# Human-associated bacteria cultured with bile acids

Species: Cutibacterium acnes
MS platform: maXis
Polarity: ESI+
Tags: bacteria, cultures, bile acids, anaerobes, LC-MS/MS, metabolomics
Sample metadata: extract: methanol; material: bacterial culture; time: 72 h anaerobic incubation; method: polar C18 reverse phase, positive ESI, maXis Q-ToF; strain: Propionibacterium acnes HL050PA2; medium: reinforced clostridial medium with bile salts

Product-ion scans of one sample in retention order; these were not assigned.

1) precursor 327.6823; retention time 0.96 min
84.0432 (5)
84.0798 (56)
85.0847 (6)
86.0953 (14)
110.0705 (100)
111.0767 (6)
127.0850 (12)
129.1021 (24)
136.0751 (15)
147.0747 (5)
155.0828 (8)
176.0889 (4)
178.0848 (5)
195.0761 (4)
211.1169 (5)
223.1082 (12)
223.1526 (5)
227.1140 (45)
228.1224 (5)
283.1820 (5)
298.1402 (4)
308.1767 (5)

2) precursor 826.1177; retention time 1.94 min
146.0601 (3)
188.0704 (35)
189.0740 (3)
205.0971 (12)
206.1022 (3)
540.0101 (3)
622.0297 (100)
623.0282 (15)
624.0335 (2)

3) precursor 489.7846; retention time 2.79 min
86.0952 (15)
87.0544 (5)
173.1279 (61)
174.1321 (6)
195.1140 (6)
198.1226 (5)
201.1254 (16)
226.1188 (41)
227.1249 (5)
229.1545 (100)
230.1593 (16)
312.1721 (5)
323.1333 (5)
326.2063 (59)
327.2107 (18)
328.2162 (6)
338.1832 (7)
340.1613 (73)
341.1649 (8)
425.2548 (11)
453.2458 (25)
454.2502 (10)

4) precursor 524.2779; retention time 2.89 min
120.0796 (10)
126.0546 (7)
136.0749 (4)
171.1486 (100)
172.1512 (8)
195.1115 (6)
199.1456 (21)
217.1362 (8)
245.1160 (10)
263.1330 (4)
267.0932 (4)
342.1844 (5)
376.6839 (61)
377.1851 (25)
395.1575 (7)
425.2104 (95)
425.7116 (60)
426.2128 (15)
480.2670 (5)
486.2759 (6)
508.2398 (15)
509.2404 (4)

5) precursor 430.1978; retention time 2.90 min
84.0451 (11)
86.0950 (10)
102.0549 (5)
199.1816 (5)
215.1422 (5)
252.1205 (5)
270.1332 (7)
287.1617 (6)
288.1391 (5)
309.1387 (5)
310.1599 (29)
311.1618 (5)
316.1406 (17)
330.1430 (6)
357.6603 (6)
380.6646 (100)
381.1659 (47)
381.6618 (12)
407.1972 (9)
407.6961 (6)
421.2133 (5)
430.1964 (57)

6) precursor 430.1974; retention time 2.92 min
86.0965 (9)
188.0707 (7)
199.1805 (9)
261.1312 (10)
270.1291 (9)
287.1589 (12)
296.1692 (8)
310.1586 (27)
310.6614 (16)
316.1405 (15)
317.1419 (7)
324.1356 (6)
330.1362 (7)
344.1674 (6)
366.1817 (7)
380.6626 (100)
381.1642 (69)
381.6670 (17)
383.1898 (6)
407.1918 (6)
423.1948 (11)
430.1951 (30)

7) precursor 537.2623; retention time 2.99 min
127.0848 (27)
136.0752 (53)
150.0932 (43)
182.1135 (37)
198.1143 (34)
216.1225 (67)
229.1603 (19)
262.1083 (20)
280.1147 (17)
313.1539 (77)
314.1609 (21)
315.1647 (20)
333.1794 (22)
341.1530 (20)
361.1757 (100)
362.1766 (17)
386.2154 (17)
445.7092 (17)
453.7092 (17)
495.2393 (70)
495.7426 (79)
519.7483 (29)

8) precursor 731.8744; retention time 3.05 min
86.0939 (12)
152.1021 (13)
155.0786 (18)
195.0816 (12)
200.1383 (12)
211.1439 (13)
213.1234 (24)
217.1322 (14)
230.1131 (100)
245.1260 (23)
312.1866 (14)
337.2277 (30)
341.1831 (15)
342.1833 (14)
360.1924 (13)
399.2206 (13)
430.2976 (14)
562.2629 (14)
576.2930 (13)
594.2640 (13)
609.3391 (29)
629.7866 (12)

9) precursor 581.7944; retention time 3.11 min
86.0967 (9)
120.0821 (7)
141.0771 (5)
171.1484 (19)
195.1163 (5)
199.1446 (16)
249.1277 (6)
396.2072 (12)
396.7057 (7)
424.6807 (6)
433.2046 (7)
433.7034 (6)
446.2399 (6)
482.7245 (6)
483.2215 (8)
509.2596 (8)
532.2620 (40)
532.7609 (33)
533.2686 (7)
573.2812 (5)
578.6078 (6)
581.7935 (100)

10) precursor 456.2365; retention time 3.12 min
86.0969 (6)
136.0754 (100)
137.0774 (12)
217.1353 (7)
219.1481 (5)
229.1583 (8)
235.1447 (36)
236.1459 (7)
245.1322 (4)
247.1143 (4)
263.1328 (4)
269.1619 (4)
320.1564 (6)
325.1698 (4)
371.2438 (4)
383.2220 (5)
392.4758 (4)
405.2095 (9)
433.1924 (4)
439.1933 (6)
440.2054 (4)
443.1570 (5)

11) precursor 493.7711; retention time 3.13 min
86.0946 (22)
116.0704 (100)
129.1012 (16)
136.0747 (78)
155.0798 (32)
183.1500 (36)
185.1279 (13)
217.1305 (25)
235.1457 (63)
240.1693 (29)
245.1264 (43)
246.1368 (15)
252.1348 (26)
263.1404 (23)
337.2268 (36)
342.1836 (13)
345.6919 (15)
360.1921 (16)
365.2193 (38)
399.2110 (17)
400.1985 (29)
480.2858 (33)

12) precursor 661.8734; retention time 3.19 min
101.0698 (7)
148.0598 (11)
171.1349 (5)
209.0918 (5)
226.1177 (6)
230.1137 (9)
242.1519 (6)
245.1125 (100)
246.1169 (9)
247.1278 (5)
297.1870 (12)
298.1786 (12)
343.1862 (5)
345.7113 (10)
357.1611 (6)
369.2507 (7)
397.2541 (15)
398.2482 (6)
496.3157 (26)
497.3118 (7)
583.3231 (11)
584.3229 (14)

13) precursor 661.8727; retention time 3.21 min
120.0827 (4)
199.1113 (7)
201.1308 (5)
245.1137 (100)
246.1146 (14)
247.1207 (4)
298.1755 (6)
312.1811 (5)
342.1811 (5)
355.1639 (5)
394.2129 (4)
397.2442 (9)
455.2657 (12)
468.3197 (7)
478.2982 (7)
496.3159 (17)
497.3117 (7)
538.2975 (5)
554.3481 (5)
583.3284 (25)
584.3255 (10)
585.3423 (8)

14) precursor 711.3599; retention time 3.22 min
86.0944 (17)
116.0713 (28)
120.0787 (36)
181.0939 (18)
195.1131 (15)
217.1364 (12)
226.1166 (34)
337.1789 (14)
405.2195 (14)
417.2198 (17)
428.2141 (100)
429.2213 (19)
443.2433 (15)
526.2652 (13)
532.8846 (14)
599.3125 (19)
673.3332 (13)
674.3392 (24)
698.3788 (20)
699.3983 (13)
708.4703 (25)
709.3478 (12)

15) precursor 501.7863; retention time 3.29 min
86.0969 (30)
127.0851 (22)
136.0750 (18)
155.0791 (16)
183.1487 (24)
185.1650 (100)
213.1587 (36)
217.1330 (28)
229.1529 (88)
230.1633 (11)
233.1303 (25)
240.1648 (13)
245.1289 (34)
245.1847 (11)
261.1299 (21)
262.1255 (12)
286.1778 (25)
380.1967 (11)
383.2320 (49)
384.2314 (23)
399.1920 (12)
484.2928 (12)

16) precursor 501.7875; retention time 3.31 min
86.0947 (29)
120.0807 (10)
127.0849 (12)
136.0753 (45)
155.0807 (19)
183.1487 (7)
185.1651 (23)
213.1600 (39)
217.1352 (34)
218.1376 (7)
229.1559 (100)
230.1568 (9)
233.1223 (8)
245.1279 (39)
247.1348 (6)
252.1323 (7)
261.1218 (10)
286.1794 (13)
302.1453 (10)
383.2337 (31)
384.2299 (10)
388.1892 (16)

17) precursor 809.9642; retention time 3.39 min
86.0969 (3)
183.1488 (3)
200.1400 (8)
244.1247 (4)
263.1411 (16)
311.0803 (4)
333.0587 (3)
342.2679 (3)
355.0434 (4)
360.1923 (100)
361.1898 (26)
362.2042 (6)
509.2202 (3)
576.4570 (3)
583.3146 (3)
594.8364 (3)
622.3980 (3)
623.2193 (3)
638.3625 (4)
681.0981 (3)
765.4336 (3)
807.3762 (4)

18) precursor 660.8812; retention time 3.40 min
169.1330 (9)
197.1311 (23)
199.1086 (12)
227.1049 (40)
229.1175 (13)
242.1514 (10)
247.1291 (15)
296.1958 (26)
326.1704 (7)
342.1783 (14)
344.1820 (100)
345.1880 (35)
349.0392 (8)
355.0438 (12)
395.2626 (22)
425.2685 (10)
454.2328 (6)
455.2661 (15)
456.2656 (8)
472.2372 (8)
583.3250 (39)
584.3240 (16)

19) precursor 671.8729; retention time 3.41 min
86.0950 (15)
169.1343 (92)
197.1269 (92)
198.1316 (12)
244.1216 (17)
296.1945 (100)
297.1987 (18)
341.1786 (17)
344.1817 (16)
367.2754 (18)
368.2695 (21)
395.2672 (28)
417.2350 (15)
421.2295 (11)
455.2706 (12)
474.7498 (15)
475.2449 (14)
487.2899 (10)
526.7982 (11)
610.0170 (12)
636.1249 (11)
671.8718 (40)

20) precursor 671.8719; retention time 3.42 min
169.1332 (54)
170.1383 (14)
197.1273 (100)
198.1344 (28)
227.1004 (27)
244.1319 (24)
296.1973 (82)
297.2034 (35)
335.1461 (13)
344.1826 (29)
367.2664 (24)
395.2654 (57)
396.2650 (24)
426.7379 (16)
455.6838 (14)
474.3835 (14)
474.7383 (20)
494.2261 (14)
506.2639 (21)
534.3129 (15)
571.9177 (14)
671.8647 (64)

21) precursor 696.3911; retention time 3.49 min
120.0801 (8)
141.0987 (10)
200.1383 (33)
209.0914 (8)
226.1169 (9)
228.1328 (15)
245.1143 (100)
246.1167 (25)
247.1186 (7)
309.1943 (8)
342.1815 (18)
343.1921 (9)
360.8747 (7)
455.2677 (25)
472.2974 (14)
486.2773 (9)
517.3088 (11)
583.3268 (28)
584.3247 (21)
628.6736 (11)
638.3542 (15)
694.3718 (9)

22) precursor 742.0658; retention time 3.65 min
86.0968 (20)
102.0591 (10)
120.0788 (11)
126.0540 (11)
183.1115 (11)
183.1471 (11)
200.1391 (100)
201.1482 (13)
228.1368 (19)
229.1340 (11)
230.1162 (16)
325.1885 (17)
344.1811 (34)
455.2801 (11)
633.6650 (15)
661.6839 (10)
666.0236 (30)
666.3569 (48)
666.6923 (30)
666.7339 (11)
667.0095 (28)
667.7128 (11)

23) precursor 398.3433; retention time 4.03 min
110.0740 (6)
115.9578 (23)
134.9954 (7)
152.1088 (6)
154.1524 (7)
155.0099 (6)
194.0957 (7)
195.9881 (4)
217.0333 (5)
218.9522 (6)
222.9849 (8)
232.9096 (7)
273.9566 (8)
295.0967 (5)
309.1989 (7)
314.9513 (10)
328.9330 (5)
333.0103 (5)
339.9182 (6)
363.2216 (4)
393.9586 (4)
398.3433 (100)

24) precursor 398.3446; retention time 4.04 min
80.9510 (7)
84.9582 (6)
113.9637 (7)
115.9553 (8)
139.0514 (6)
149.0062 (6)
158.8856 (8)
175.0323 (6)
180.8905 (10)
183.9254 (6)
224.9048 (7)
229.9217 (6)
239.0329 (6)
258.9212 (6)
274.9624 (6)
279.0625 (9)
280.1039 (6)
296.8780 (7)
331.9532 (10)
333.8986 (10)
335.1136 (8)
398.3421 (100)

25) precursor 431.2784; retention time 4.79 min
90.9754 (7)
134.9236 (5)
136.9174 (6)
147.9932 (10)
154.9342 (5)
158.9677 (10)
184.9129 (6)
230.9689 (7)
234.9583 (7)
243.1422 (6)
279.0043 (6)
310.8942 (7)
323.9778 (5)
338.9194 (7)
355.9597 (7)
360.1149 (6)
369.8466 (6)
384.0715 (7)
386.1779 (6)
411.1801 (6)
429.2577 (7)
431.2725 (100)

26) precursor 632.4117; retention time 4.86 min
337.2529 (4)
355.2634 (100)
356.2676 (33)
357.2709 (5)
373.2736 (24)
374.2772 (9)
410.2608 (3)
419.2650 (2)
431.2771 (11)
432.2800 (3)
447.2421 (14)
448.2434 (4)
465.2532 (28)
466.2556 (8)
483.2625 (6)

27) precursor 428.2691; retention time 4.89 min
147.1160 (2)
159.1159 (3)
185.1331 (2)
213.1647 (5)
227.1427 (3)
227.1804 (2)
245.1531 (4)
247.1721 (2)
319.2423 (2)
337.2532 (3)
355.2631 (100)
356.2668 (26)
357.2701 (4)
373.2731 (4)
374.2775 (2)
411.2209 (6)

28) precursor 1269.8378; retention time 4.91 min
453.2600 (21)
454.2599 (3)
855.5278 (3)
856.5330 (4)
857.5386 (4)
861.5460 (100)
862.5490 (39)
863.5541 (12)
864.5523 (4)

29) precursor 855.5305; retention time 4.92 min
172.0732 (4)
355.2563 (5)
386.1399 (5)
431.2784 (24)
445.2083 (5)
447.1910 (4)
447.2439 (29)
448.2507 (11)
449.2450 (4)
449.2936 (5)
453.2599 (18)
454.2786 (5)
464.2141 (4)
465.2520 (47)
466.2536 (13)
483.2599 (14)
484.2629 (4)
552.3133 (5)
589.2308 (6)
642.3789 (7)
643.3324 (5)
855.5262 (100)

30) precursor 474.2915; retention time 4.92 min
131.0846 (5)
147.1126 (4)
227.1401 (6)
271.1118 (4)
273.1772 (6)
337.2526 (6)
353.9804 (5)
355.2632 (100)
356.2664 (29)
357.2705 (9)
373.2774 (13)
417.2298 (5)
429.2351 (10)
431.2802 (96)
432.2800 (28)
437.2453 (7)
447.2461 (54)
448.2396 (8)
449.2837 (13)
453.2571 (9)
465.2518 (71)
466.2520 (12)
